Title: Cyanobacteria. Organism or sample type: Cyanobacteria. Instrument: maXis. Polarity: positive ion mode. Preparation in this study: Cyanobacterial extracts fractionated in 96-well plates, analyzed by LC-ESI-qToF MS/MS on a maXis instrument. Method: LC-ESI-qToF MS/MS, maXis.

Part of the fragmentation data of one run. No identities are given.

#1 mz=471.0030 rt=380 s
strong (>30%): 167.0408 219.0513 221.1446 242.1136 257.2455 299.1234 325.1513 326.1497 328.2197 332.1409 352.1454 418.0777 423.2536 429.1000 440.1707 442.2533 459.2323 469.2861

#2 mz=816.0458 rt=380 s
strong (>30%): 274.1418 452.2127 470.2230 703.3636 708.3528 741.4177 742.4238
medium (5-30%): 453.2192 709.3556

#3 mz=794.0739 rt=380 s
strong (>30%): 228.1603 297.2178
medium (5-30%): 184.1327 194.1181 212.1286 229.1617 298.2203 325.2105 326.2151 373.2108 374.2148 458.3047 486.2937 487.2932
weak (<5%): 166.1199 355.1947 375.2478 488.3007

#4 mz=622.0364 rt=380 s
strong (>30%): 290.1728 355.1627
medium (5-30%): 135.0995 139.1191 244.1342 265.1236 266.1129 267.1166 272.1647 273.1194 356.1613 361.0518 388.2202 389.1618 441.1971 498.2215 499.2310 525.2784

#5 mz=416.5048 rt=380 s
strong (>30%): 142.0864 200.0373 206.1548 207.1550 225.0941 229.0779 238.0686 249.0945 263.1030 264.1054 271.1672 281.1136 291.1039 328.1288 328.1710 359.2066 362.0546 388.2123

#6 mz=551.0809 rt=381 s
strong (>30%): 127.0436 143.0219 156.0769 199.0953 246.1111 271.1541 292.1118 363.1688 417.2109 417.7070 465.1147 465.2440 466.2701 471.2468 508.7301 529.6939 535.4349 549.2982

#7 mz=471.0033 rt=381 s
strong (>30%): 127.1469 129.0683 133.1071 150.1196 159.0665 167.0509 179.1009 191.0613 238.0747 239.2461 242.1208 320.1675 329.1610 347.2398 414.1798 449.7407 468.2925 469.3750

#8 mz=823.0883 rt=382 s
strong (>30%): 375.2501 471.2362
medium (5-30%): 376.2534 472.2388 473.2341 474.2379 819.4564 820.4583
weak (<5%): 424.7007 818.4508

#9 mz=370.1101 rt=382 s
strong (>30%): 227.1283
medium (5-30%): 121.0642 165.0921 228.1309 305.2114
weak (<5%): 85.1014 93.0716 127.1482 133.0860 147.0629 147.0809 153.0576 166.0926 229.1355 231.2156 274.1083 279.2726 324.7456

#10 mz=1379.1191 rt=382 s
strong (>30%): 816.4492 817.4509
medium (5-30%): 818.4520 819.4611
weak (<5%): 131.0862 417.7030 472.2411 549.3024 583.4045 618.0784 622.3348 623.3840 794.4584 812.4913 817.5630 820.4619 822.5919 936.4519

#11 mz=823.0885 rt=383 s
strong (>30%): 375.2503 471.2361
medium (5-30%): 376.2534 472.2405 473.2355 818.4529 819.4544 820.4597
weak (<5%): 377.2572 425.1985 474.2432

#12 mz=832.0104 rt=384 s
strong (>30%): 375.2519 376.2536
medium (5-30%): 180.1092 194.1216 229.1353 360.2168 382.1428 416.7155 417.2194 425.2046 426.6751 433.1951 505.1860 724.3209 757.4018 766.4029 799.0970 829.2715

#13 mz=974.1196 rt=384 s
strong (>30%): 622.3451 623.3478
medium (5-30%): 375.2473 624.3480
weak (<5%): 620.3398

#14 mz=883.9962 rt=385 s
strong (>30%): 816.4487 817.4530
medium (5-30%): 375.2551 549.2927 818.4517
weak (<5%): 173.0650 265.1609 416.7030 453.2041 489.2765 531.2152 532.2162 550.2990 615.3157 708.3592 819.4584 839.1882 839.3993

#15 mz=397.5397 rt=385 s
strong (>30%): 134.0963 160.1213 194.1155 206.1543 228.1569 234.1487 281.1813 297.2137 360.2199 365.2480
medium (5-30%): 136.0821 207.1044 235.1486 271.1546 298.2148 347.2282 360.7237 362.0811

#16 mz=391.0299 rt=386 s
strong (>30%): 106.0502 120.0868 149.0245 155.0906 173.9871 184.1326 206.1568 213.9357 224.1649 234.1424 266.1895 303.1885 320.0754 332.0746 370.6564 371.2237 376.2910 389.2381

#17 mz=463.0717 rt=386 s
strong (>30%): 111.0449 168.1006 199.0960 227.1395 265.1547 323.2294 337.1635 338.1677
medium (5-30%): 119.0879 135.0789 188.9848 193.1054 258.0187 350.1800 383.1631 397.3080 422.6971 460.4060

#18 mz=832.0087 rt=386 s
strong (>30%): 375.2523 483.3170
medium (5-30%): 219.1279 231.0162 339.1843 345.2184 376.2489 385.1525 416.7483 417.2197 433.0794 438.2303 482.2589 484.3215 486.3101 693.4818 757.4188 775.4437

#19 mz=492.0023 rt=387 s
strong (>30%): 183.0864 237.0275 251.1220 278.2084 454.2139 489.2422
medium (5-30%): 137.0709 137.1012 154.0419 178.0826 197.0667 219.1781 238.0199 377.1604 417.2037 437.1855 437.2180 445.1866

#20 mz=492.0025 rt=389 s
strong (>30%): 135.0859 172.1180 187.1155 237.0309 278.2110 412.2868 417.2038 424.3152 455.2583 459.9923 462.1761 489.2386 490.2281
medium (5-30%): 171.0803 224.2022 231.1495 234.0482 295.1627

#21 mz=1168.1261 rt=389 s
strong (>30%): 816.4499 817.4536
medium (5-30%): 818.4537
weak (<5%): 819.4536

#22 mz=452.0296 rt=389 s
strong (>30%): 196.0544 197.0368 199.0346 402.2190
medium (5-30%): 98.0633 99.0656 160.0780 169.0451 170.0461 178.0848 198.0444 214.0598 227.1277 366.2419 407.1841 409.1972 420.2283 421.2268

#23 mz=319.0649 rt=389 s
strong (>30%): 147.0753 151.1116 167.0873 170.9606 171.1324 215.1368 230.1279 265.2133 302.0117 316.0967 317.1109 317.1733 317.2047 317.2513

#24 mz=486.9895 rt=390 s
strong (>30%): 95.0872 111.0464 197.0378 214.0699 261.1333 390.1802 435.2418 451.3726 452.2582 454.2524 484.3224 485.2903 485.3297
medium (5-30%): 133.0260 173.8456 262.9108 290.0312 403.2080

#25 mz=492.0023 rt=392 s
strong (>30%): 237.0284 489.2330 490.2332
medium (5-30%): 107.0508 107.9256 134.0954 139.1455 193.0006 198.1872 230.0723 247.2016 278.2115 347.1258 392.1883 404.8695 416.2492 417.2306 489.3716

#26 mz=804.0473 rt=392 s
strong (>30%): 103.0548 105.0770 134.0977 259.1167 267.0966 324.1620 375.2491 384.2044 388.7076 431.2306 438.1868 448.2924 454.2943 456.2615 618.3179 729.4147 802.4371 802.4946

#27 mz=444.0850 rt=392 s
strong (>30%): 375.2533 376.2587 441.2673 442.2592
medium (5-30%): 150.1346 157.1101 177.1173 221.1065 226.8699 255.1212 275.1083 285.1845 297.1033 333.1130 409.2261 416.1842 416.7203 424.3153

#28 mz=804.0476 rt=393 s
strong (>30%): 134.0978 203.1365 211.0899 276.1538 282.9608 340.0028 375.2484 376.2488 394.8649 438.1964 453.3581 456.2029 461.0178 476.1995 569.2834 694.3345 729.4221 730.4238

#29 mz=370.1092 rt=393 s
strong (>30%): 227.1280
medium (5-30%): 93.0708 121.0660 127.1484 133.0906 139.0717 165.0904 228.1305 353.2734
weak (<5%): 114.8650 166.1002 183.1028 205.0357 214.1253 227.1939 229.1335 265.0775 291.2307

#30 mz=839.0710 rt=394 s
strong (>30%): 487.2317 488.2344 489.2299
medium (5-30%): 375.2478 376.2524 490.2335
weak (<5%): 201.1247 230.0779 278.2160 385.2469 390.1790 391.1838 392.1831 421.2547 455.2393 487.5539 722.6135 823.4224

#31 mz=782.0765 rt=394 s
strong (>30%): 214.1452 283.2044 430.2906 780.4297
medium (5-30%): 170.1186 198.1100 311.1948 359.1911 375.2518 433.2510 472.2851 548.3064 640.3121 667.8031 691.3795 693.3867 699.7916 780.2906

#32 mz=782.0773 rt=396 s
strong (>30%): 180.1009 214.1441 283.2024 311.1950 780.4261
medium (5-30%): 170.1173 181.1125 198.1129 285.1979 341.1779 359.2090 375.2532 411.2576 430.2958 472.2826 548.3011 709.4047 780.0957

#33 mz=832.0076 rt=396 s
strong (>30%): 375.2503
medium (5-30%): 147.1139 167.0719 218.1012 237.0109 270.3164 376.2558 416.7202 444.2885 467.3204 468.2501 478.2443 585.2773 599.1530 641.9468 748.2267 814.5367 829.4940

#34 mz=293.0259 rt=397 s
strong (>30%): 160.1340
medium (5-30%): 99.0439 102.0975 117.9981 142.1169 149.0260 158.9641 159.0871 173.1353 181.0502 182.0596 182.1722 212.9213 226.9480 244.1261 271.0141 274.2319 291.2034

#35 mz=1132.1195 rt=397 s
strong (>30%): 780.4280 781.4308
medium (5-30%): 375.2505 376.2527 782.4401
weak (<5%): 175.9539 410.0964 451.2206 504.1724 510.8932 538.1803 710.4830 778.3519 781.6146 783.4343 808.3013 930.5201 1050.5530

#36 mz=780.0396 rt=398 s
strong (>30%): 170.1149 180.1084 214.1440 283.2014 311.1955 359.1989 370.1733 375.2512 376.2596 433.2441 548.3094 656.3069 658.3029 663.3851 691.3815 692.3737 709.3949 710.3924

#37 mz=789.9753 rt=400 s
strong (>30%): 297.2174 486.2938
medium (5-30%): 184.1324 194.1202 212.1334 228.1626 229.1663 298.2166 325.2105 373.2161 375.2535 442.2438 472.2854 487.3011 578.2184 580.2184 663.2766 665.2787

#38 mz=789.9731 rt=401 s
strong (>30%): 228.1603 297.2182 325.2136 373.2127 375.2509 486.2992 580.2111 663.2644 665.2729
medium (5-30%): 166.1223 184.1340 194.1190 293.1770 447.2612 458.3028 578.2227 579.2169 581.2207

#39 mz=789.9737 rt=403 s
strong (>30%): 184.1361 194.1166 297.2178 298.2249 325.2096 375.2492
medium (5-30%): 206.1448 212.1250 228.1601 252.1517 299.2054 373.2112 434.2711 442.2862 486.2978 580.2162 581.2216 665.2667

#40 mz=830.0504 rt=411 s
strong (>30%): 186.0881 274.1357 275.1483 309.2025 377.1775 389.2629 390.2737 414.1288 452.2178 461.3471 508.2878 531.1535 546.1139 595.8798 692.3624 755.4376 756.4294 815.3958

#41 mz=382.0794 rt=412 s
strong (>30%): 165.0900 227.1281
medium (5-30%): 121.0663 121.0990 139.0752 143.0891 147.0852 209.1156 223.0553 228.1354 257.1441 265.1554 271.2371 311.2131 311.2471 313.2834 359.1573 380.2847

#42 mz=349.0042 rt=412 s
strong (>30%): 309.2042
medium (5-30%): 310.2083
weak (<5%): 82.0020 109.0971 112.8688 199.1724 213.2149 233.1907 297.1929 301.1861 315.2026 315.2698 326.1686 327.1830 336.1716

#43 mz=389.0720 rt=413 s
strong (>30%): 309.2043
medium (5-30%): 249.1100 310.2074
weak (<5%): 311.2047

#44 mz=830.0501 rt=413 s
strong (>30%): 158.9643 275.1577 297.2205 309.2026 389.2676 401.2390 452.2192 453.2213 470.2279 546.1700 692.3809 704.3857 708.3556 722.3740 723.3715 755.4277 756.4371 787.4755

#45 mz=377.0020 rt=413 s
strong (>30%): 309.2044 375.2509
medium (5-30%): 310.2068
weak (<5%): 115.0764 147.0515 151.0361 204.0681 219.0787 237.0844 297.1621 302.0227 309.1631 311.2222 311.2619 312.2242 329.1877 358.3056 374.1679

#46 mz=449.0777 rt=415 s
strong (>30%): 262.1687 271.1748 306.1946 306.6966
medium (5-30%): 111.1187 127.0044 215.0597 233.0659 251.0799 309.2014 315.2010 315.7030 325.1700 326.7045 343.1820 413.2206 414.2211 431.2328

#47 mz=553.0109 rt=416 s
strong (>30%): 267.1952 309.2021 533.2765 551.3531
medium (5-30%): 132.9021 148.0764 198.1077 243.0949 265.2817 268.1908 284.1942 288.9276 310.2011 340.9357 422.9680 436.3169 469.3279 473.3159

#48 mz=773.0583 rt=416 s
strong (>30%): 660.3583 770.4678 771.4766
medium (5-30%): 193.0395 235.1489 309.2003 312.2098 389.2628 405.2378 405.3169 411.2057 421.2522 449.2487 487.8969 616.3623 644.9868 661.3631 671.3972

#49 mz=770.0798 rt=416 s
strong (>30%): 234.1124 309.2001 310.2073 322.1410 389.2642 481.3138 483.3157 485.3423 660.3585 661.3654 671.4000
medium (5-30%): 247.1145 299.1826 327.0533 404.2614 405.2384 751.4404 768.3214

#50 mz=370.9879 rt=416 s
strong (>30%): 309.2026
medium (5-30%): 134.0887 173.0201 188.0998 233.0661 250.1709 255.1469 259.0561 265.2623 277.1690 294.2393 310.2068 311.2155 354.2782 355.1891 368.4229 369.2141 369.2600

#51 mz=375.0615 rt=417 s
strong (>30%): 309.2031
medium (5-30%): 137.0943 164.0733 219.0842 225.1258 237.0847 258.0800 283.1985 310.2072 311.1979 319.2719 333.9093 334.2694 340.1790 355.1801 373.1571 373.2341 373.2707

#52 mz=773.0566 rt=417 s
strong (>30%): 660.3588 770.4655 771.4684
medium (5-30%): 236.1296 310.2167 323.1562 350.1994 389.2661 390.2688 405.2382 407.3184 434.2408 500.2891 552.2647 634.1655 646.3319 661.3628 671.3930

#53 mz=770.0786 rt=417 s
strong (>30%): 226.9511 309.2031 389.2629 405.2387 660.3547 661.3752 671.3879 751.4534
medium (5-30%): 195.1828 265.1650 361.2233 371.2398 375.2498 423.7297 481.3250 508.2517 603.3553 768.4294

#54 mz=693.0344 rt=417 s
strong (>30%): 202.0855 265.1149 290.1709 389.2670 423.2300 451.2629 637.3469
medium (5-30%): 156.0991 249.0138 281.1259 309.2016 363.2839 391.2547 405.2572 433.2294 446.3637 532.1307 691.4328

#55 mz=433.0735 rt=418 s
strong (>30%): 114.0921 123.1176 149.0248 175.0075 218.1220 226.9506 270.0976 295.0420 309.2115 311.2924 315.0927 319.2185 342.3004 359.8402 377.8260 382.2801 391.2153 430.3924

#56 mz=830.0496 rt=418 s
strong (>30%): 288.1574 452.2113 453.2138 583.3047 692.3622 708.3513 709.3595 755.4310 756.4371
medium (5-30%): 470.2260 710.3632 727.4304

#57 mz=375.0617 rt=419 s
strong (>30%): 309.2050
medium (5-30%): 157.9947 209.0306 247.2114 248.1510 310.2091 313.1672 319.0410 321.2131 343.2586 344.2585 354.2672 355.1765 356.2553 364.6776 372.2915 373.1201 373.2636

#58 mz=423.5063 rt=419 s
strong (>30%): 148.0692 166.1176 196.0486 200.0361 201.0402 227.1266 288.9180 334.6518 347.2375 351.2394 372.1246 376.1260 386.0816 387.0754 388.0880 401.2182 421.1202 421.2574

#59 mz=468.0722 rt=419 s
strong (>30%): 116.0691 201.0853 210.1154 261.2068 265.0550 267.0807 285.1076 314.8848 330.2103 332.9501 340.8513 395.0630 407.2643 420.2018 426.7258 429.2580 440.3130 466.5317

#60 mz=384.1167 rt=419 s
strong (>30%): 227.1296 309.2040
medium (5-30%): 93.0701 95.0873 121.0606 133.0789 137.0595 153.0532 165.0926 175.1156 181.0507 197.0782 228.1270 302.9780 327.2227 333.2356 366.2299 381.3052

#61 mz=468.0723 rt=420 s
strong (>30%): 466.5330
medium (5-30%): 111.0455 121.0665 145.1058 168.0696 196.1355 208.1286 242.2926 275.1655 310.2130 315.6877 325.2213 383.3209 397.7347 465.2251 465.3325 466.2001 466.2345

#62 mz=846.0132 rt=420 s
strong (>30%): 223.1332 309.1764 315.8893 347.2013 350.1893 389.2682 391.1929 393.1458 396.3269 420.2885 450.2545 476.2583 547.1624 594.2454 643.3218 724.3256 771.3956 843.5043

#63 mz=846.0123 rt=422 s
strong (>30%): 137.0621 147.0758 148.0065 305.1267 355.1037 393.3133 402.2122 424.2020 425.2807 497.2266 604.3057 642.4131 663.5381 708.3469 748.9155 772.4093 796.2233 843.5048

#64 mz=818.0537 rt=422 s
strong (>30%): 270.9723 276.1501 309.2042 316.1910 327.9365 416.2425 452.2219 527.3682 584.2640 596.3816 600.3616 618.2256 688.4158 814.5013 815.5098 816.2332 816.4413 816.5014

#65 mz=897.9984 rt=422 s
strong (>30%): 830.4655 831.4662
medium (5-30%): 86.1018 235.0274 264.2687 306.1531 319.1127 325.0703 350.8859 423.7061 426.2417 453.2279 467.2876 708.3773 832.4732 833.4724 850.4443 852.4493

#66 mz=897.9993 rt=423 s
strong (>30%): 830.4631 831.4656
medium (5-30%): 273.1778 299.1208 423.7260 498.2247 518.3748 564.3102 569.3217 830.5764 831.5345 832.4620 833.4686 852.4380
weak (<5%): 309.1266 418.8729 555.3383 830.2676

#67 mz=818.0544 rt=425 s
strong (>30%): 276.1577 390.2709 423.7311 424.1982 452.2123 453.2179 470.2281 583.3032 708.3570 709.3528 715.4193 743.4316 797.4901 815.5148 816.4468 816.5073
medium (5-30%): 601.3616 633.3359

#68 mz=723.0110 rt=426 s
strong (>30%): 454.1906 624.3014
medium (5-30%): 149.0982 242.1130 324.1957 355.2840 363.9341 385.1506 453.9998 472.8500 483.2184 498.2139 540.2896 541.8405 564.2960 597.2767 624.5266 643.3623

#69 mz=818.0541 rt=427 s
strong (>30%): 276.1584 377.1904 389.2660 452.2156 453.2208 708.3565 743.4344 744.4323
medium (5-30%): 194.1118 408.2247 471.2416 583.3145 692.3644 706.3839 709.3625 710.3754 774.4755 815.5211

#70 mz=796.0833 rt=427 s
strong (>30%): 228.1590 297.2173 325.2125 486.2948
medium (5-30%): 134.1015 166.1207 184.1301 194.1182 212.1276 213.1356 229.1723 298.2180 299.2271 373.2072 390.2647 458.3036 487.3018 794.4409

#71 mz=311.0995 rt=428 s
strong (>30%): 309.2047
medium (5-30%): 221.1478 309.2661
weak (<5%): 98.9790 145.9247 173.0785 174.1458 207.1309 230.8937 235.0768 246.1558 248.9647 251.2087 259.2142 266.8802 275.1627 275.2716 289.1962

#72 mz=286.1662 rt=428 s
strong (>30%): 93.0589 109.1017 111.1149 144.0985 163.1499 194.0038 197.1573 205.0396 249.1783 261.0696 269.2458 284.2987 284.3353

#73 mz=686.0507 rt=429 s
strong (>30%): 203.1488 281.0037 288.1581 293.2173 327.2186 329.1818 356.8580 388.2143 389.2136 389.2650 394.2252 523.3505 548.3090 573.3116 612.4902 683.4371 683.9650 684.4288

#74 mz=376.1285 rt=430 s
strong (>30%): 311.2556
medium (5-30%): 98.9770 109.1037 138.9678 155.0819 165.1668 189.0981 229.2514 252.1210 252.2031 303.0933 308.2570 309.2027 327.2217 333.2423 342.2502 373.2327 374.2320
